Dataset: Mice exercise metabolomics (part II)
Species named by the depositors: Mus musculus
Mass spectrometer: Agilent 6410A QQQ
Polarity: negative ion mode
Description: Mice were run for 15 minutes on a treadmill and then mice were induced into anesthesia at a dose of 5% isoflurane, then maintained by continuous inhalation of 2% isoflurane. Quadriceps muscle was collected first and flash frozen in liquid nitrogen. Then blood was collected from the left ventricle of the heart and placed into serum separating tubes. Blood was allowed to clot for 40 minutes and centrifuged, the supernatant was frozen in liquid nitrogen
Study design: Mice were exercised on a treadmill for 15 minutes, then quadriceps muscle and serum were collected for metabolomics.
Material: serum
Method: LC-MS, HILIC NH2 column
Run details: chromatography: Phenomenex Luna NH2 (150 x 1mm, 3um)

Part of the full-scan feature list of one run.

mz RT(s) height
201.803 790 8.0e2
172.832 791 1.1e3
271.163 792 7.7e2
235.925 792 7.3e2
330.084 792 7.2e2
261.060 793 1.9e3
256.237 793 1.1e3
489.278 793 8.4e2
209.066 793 6.8e2
214.916 794 1.5e3
257.824 795 6.8e2
312.911 797 1.9e3
316.067 797 7.5e2
311.910 797 7.4e2
271.158 799 8.5e2
472.249 799 7.0e2
121.030 800 9.6e2
227.205 800 7.8e2
169.838 800 7.1e2
136.937 801 1.1e3
417.068 801 8.0e2
515.281 801 7.4e2
157.125 803 2.3e3
290.910 803 1.0e3
129.095 803 7.7e2
288.071 803 7.6e2
339.036 804 1.5e3
330.922 804 1.3e3
268.903 804 1.3e3
461.274 804 6.9e2
230.989 805 7.4e2
444.243 805 7.1e2
172.834 806 1.2e3
289.914 806 1.0e3
168.840 806 9.3e2
195.907 806 7.1e2
259.925 806 7.0e2
132.871 807 1.0e3
285.099 807 1.0e3
489.275 807 9.9e2
880.021 807 9.1e2
272.887 807 8.5e2
261.060 808 1.8e3
336.903 808 1.8e3
276.055 809 9.2e2
211.933 810 1.1e3
208.072 810 8.3e2
326.023 810 6.7e2
168.837 812 1.1e3
314.904 813 8.7e2
163.841 813 7.0e2
209.067 814 8.3e2
334.151 814 7.9e2
417.072 814 6.8e2
250.984 815 1.2e3
272.889 816 1.1e3
489.281 816 8.6e2
212.932 817 1.3e3
562.038 817 1.1e3
433.298 817 8.8e2
806.983 817 8.1e2
284.267 817 6.9e2
698.078 818 1.4e3
173.958 818 1.0e3
263.058 819 1.1e3
316.067 819 7.1e2
285.102 820 1.1e3
121.033 820 8.1e2
157.125 822 2.1e3
211.937 822 7.7e2
195.037 823 1.1e3
270.941 824 7.1e2
336.899 825 1.6e3
289.912 825 1.4e3
272.886 825 1.2e3
327.020 825 1.1e3
806.990 825 8.1e2
470.259 825 7.6e2
177.041 825 7.0e2
174.956 826 2.1e3
489.276 826 1.1e3
129.095 826 6.7e2
214.917 827 1.3e3
257.822 827 9.1e2
141.018 828 8.4e2
806.984 828 8.4e2
193.055 828 7.8e2
199.172 828 7.1e2
341.034 829 7.7e2
326.029 830 7.4e2
121.033 831 7.1e2
313.911 831 6.8e2
283.266 832 2.2e3
261.059 832 1.5e3
136.893 832 1.5e3
159.847 832 1.4e3
276.054 833 6.8e2
195.909 834 7.3e2
334.149 834 7.3e2
293.893 834 6.7e2
337.901 835 7.1e2
290.909 836 1.4e3
312.908 838 2.1e3
270.900 838 8.8e2
461.276 838 8.6e2
698.078 838 7.5e2
168.839 839 1.2e3
1040.031 839 6.9e2
161.848 840 1.3e3
136.942 840 1.1e3
255.825 841 9.4e2
164.839 841 9.3e2
132.870 841 8.6e2
270.939 841 8.4e2
283.270 842 2.2e3
297.827 842 7.7e2
227.203 843 7.8e2
327.021 844 8.2e2
170.835 845 1.4e3
366.888 846 1.3e3
199.172 846 8.2e2
235.184 846 8.1e2
488.281 846 7.1e2
174.833 847 7.0e2
268.905 848 1.7e3
292.895 850 2.2e3
250.979 850 9.9e2
219.848 850 6.8e2
268.903 851 1.7e3
198.956 851 7.0e2
256.239 852 1.0e3
314.911 852 8.3e2
461.272 852 7.7e2
470.258 852 6.8e2
488.286 854 6.8e2
163.841 854 6.6e2
121.031 855 8.4e2
201.805 855 6.9e2
257.822 856 8.4e2
283.265 857 2.3e3
143.109 858 1.2e3
290.908 858 1.1e3
297.823 858 8.7e2
259.921 858 6.9e2
144.067 858 6.7e2
396.863 859 8.6e2
235.182 859 7.5e2
193.054 859 7.2e2
330.922 861 1.5e3
195.035 862 1.1e3
1040.038 862 9.4e2
198.956 862 7.6e2
366.885 863 1.4e3
141.019 863 8.6e2
129.095 863 8.4e2
327.021 863 8.2e2
209.938 864 2.2e3
176.047 864 1.2e3
211.934 865 1.1e3
248.043 866 1.1e3
256.235 867 9.9e2
345.089 867 6.9e2
161.844 869 1.7e3
209.067 869 8.1e2
271.159 870 8.4e2
250.979 870 8.3e2
311.909 871 1.2e3
193.057 871 8.8e2
339.034 873 1.0e3
310.908 874 2.0e3
157.128 874 1.8e3
274.054 874 1.2e3
289.914 874 1.1e3
174.836 875 7.2e2
313.910 875 7.0e2
261.060 876 1.1e3
461.272 876 7.2e2
129.092 877 7.1e2
161.847 878 1.6e3
211.935 878 1.2e3
143.113 878 1.0e3
345.094 878 6.6e2
257.926 879 8.6e2
121.033 879 8.1e2
208.074 880 7.1e2
235.184 880 7.0e2
488.290 880 6.9e2
235.924 880 6.8e2
256.240 881 9.7e2
248.047 881 8.1e2
332.916 881 7.5e2
637.353 881 6.8e2
285.103 882 9.0e2
209.938 883 2.1e3
272.885 884 1.9e3
168.841 884 7.0e2
314.909 885 1.1e3
173.959 885 9.0e2
250.984 885 8.3e2
335.904 885 7.1e2
330.927 886 1.5e3
219.847 887 7.7e2
517.279 887 6.8e2
132.873 888 9.6e2
274.056 888 8.6e2
141.020 888 8.0e2
283.264 889 2.0e3
396.867 889 1.0e3
332.915 889 7.0e2
261.057 890 1.3e3
270.937 890 7.4e2
325.022 891 1.8e3
274.882 891 9.4e2
171.144 892 9.5e2
212.930 892 8.7e2
311.912 893 8.8e2
198.962 893 8.7e2
345.097 894 6.7e2
310.907 895 1.8e3
314.912 895 1.0e3
503.277 897 1.3e3
168.841 897 7.4e2
461.276 898 8.7e2
314.906 899 1.1e3
274.055 899 7.2e2
196.906 900 1.6e3
433.296 901 1.2e3
248.048 901 7.7e2
310.903 902 1.7e3
170.837 902 9.6e2
268.905 903 1.7e3
289.911 903 1.3e3
195.908 903 9.2e2
259.924 903 7.1e2
287.912 904 2.2e3
339.035 904 9.8e2
293.894 904 6.9e2
256.241 905 9.1e2
195.034 905 8.8e2
327.021 905 7.4e2
314.910 906 1.1e3
297.823 906 8.0e2
487.285 909 2.1e3
635.358 909 1.1e3
255.823 909 1.0e3
129.094 909 8.4e2
174.959 910 1.3e3
334.154 910 7.0e2
132.876 910 6.9e2
314.909 911 1.7e3
171.141 911 1.0e3
211.933 911 8.3e2
193.057 911 7.8e2
199.172 911 7.0e2
274.885 912 8.1e2
157.126 913 2.1e3
270.944 913 1.2e3
195.037 913 9.5e2
250.981 913 8.0e2
313.911 913 7.8e2
143.108 914 8.4e2
352.859 914 8.4e2
59.016 915 7.9e2
212.937 915 7.6e2
365.893 915 7.0e2
293.890 916 8.1e2
155.950 916 7.4e2
235.186 917 7.7e2
366.887 918 1.7e3
159.848 918 1.4e3
290.909 918 1.3e3
261.060 918 1.1e3
306.079 919 1.3e3
489.280 919 1.2e3
132.872 920 7.4e2
330.926 921 1.3e3
503.280 921 1.2e3
161.845 922 1.4e3
297.827 922 9.4e2
212.932 923 7.9e2
214.918 924 1.6e3
289.912 924 1.3e3
170.835 924 9.8e2
256.242 925 9.4e2
249.039 926 2.3e3
489.277 926 1.2e3
193.056 926 1.1e3
198.956 926 1.1e3
121.031 926 7.9e2
806.990 926 7.8e2
227.204 926 6.7e2
366.890 927 1.4e3
880.022 927 7.7e2
334.151 927 6.8e2
335.905 928 7.8e2
461.270 929 9.5e2
136.897 931 1.2e3
371.249 931 7.5e2
299.824 931 7.3e2
1031.978 932 6.6e2
1040.039 933 9.6e2
431.231 933 9.5e2
256.240 933 9.4e2
248.046 934 8.4e2
488.963 935 7.0e2
193.056 935 6.8e2
199.809 936 2.2e3
159.847 936 1.1e3
449.290 936 8.9e2
505.277 936 6.8e2
170.835 937 7.6e2
444.239 937 6.8e2
249.037 938 2.2e3
396.867 938 1.1e3
174.960 938 1.1e3
199.805 939 1.9e3
136.935 939 1.6e3
325.021 939 1.3e3
257.926 939 1.1e3
330.977 939 8.6e2
350.862 940 1.2e3
173.960 940 1.2e3
315.181 940 1.1e3
287.912 941 2.3e3
438.967 941 1.4e3
176.896 942 9.9e2
968.001 942 6.6e2
370.870 943 7.3e2
171.138 943 7.3e2
461.275 944 9.3e2
233.063 944 7.0e2
136.938 945 1.8e3
330.922 945 1.5e3
196.907 945 1.4e3
388.973 945 1.2e3
195.036 945 1.1e3
311.907 945 9.5e2
285.102 945 8.8e2
283.267 946 2.2e3
396.870 946 8.6e2
199.807 947 2.0e3
214.915 947 1.5e3
297.825 947 1.2e3
219.847 947 1.1e3
501.263 947 7.1e2
255.825 948 1.1e3
365.890 948 7.3e2
199.172 948 7.0e2
274.883 949 1.4e3
257.821 949 1.3e3
299.822 949 9.4e2
162.842 950 2.3e3
309.103 950 1.8e3
143.110 950 1.2e3
116.931 950 1.2e3
350.863 950 1.1e3
161.845 950 1.1e3
195.909 950 9.9e2
273.885 950 9.5e2
338.973 952 1.3e3
337.901 952 9.1e2
332.917 952 7.4e2
310.905 953 2.2e3
285.106 953 1.0e3
501.268 953 9.0e2
352.858 953 7.5e2
173.960 954 1.1e3
263.118 954 7.7e2
136.894 955 2.1e3
329.033 955 1.5e3
315.045 955 1.2e3
289.912 955 1.2e3
273.886 955 1.0e3
274.056 955 7.4e2
143.111 956 1.2e3
256.241 956 1.2e3
176.899 956 9.5e2
270.938 956 8.7e2
515.288 956 6.7e2
196.908 957 1.5e3
268.904 957 1.4e3
489.280 957 1.2e3
176.050 957 1.1e3
488.282 957 8.0e2
141.021 957 6.9e2
144.071 958 9.8e2
288.971 959 2.3e3
292.895 959 2.0e3
180.991 959 6.8e2
344.007 960 1.7e3
128.037 960 8.1e2
163.843 961 9.8e2
170.048 961 9.8e2
290.910 961 9.4e2
259.924 961 7.0e2
193.059 961 6.7e2
311.910 962 1.0e3
171.144 962 9.4e2
205.073 962 8.8e2
219.090 962 7.2e2
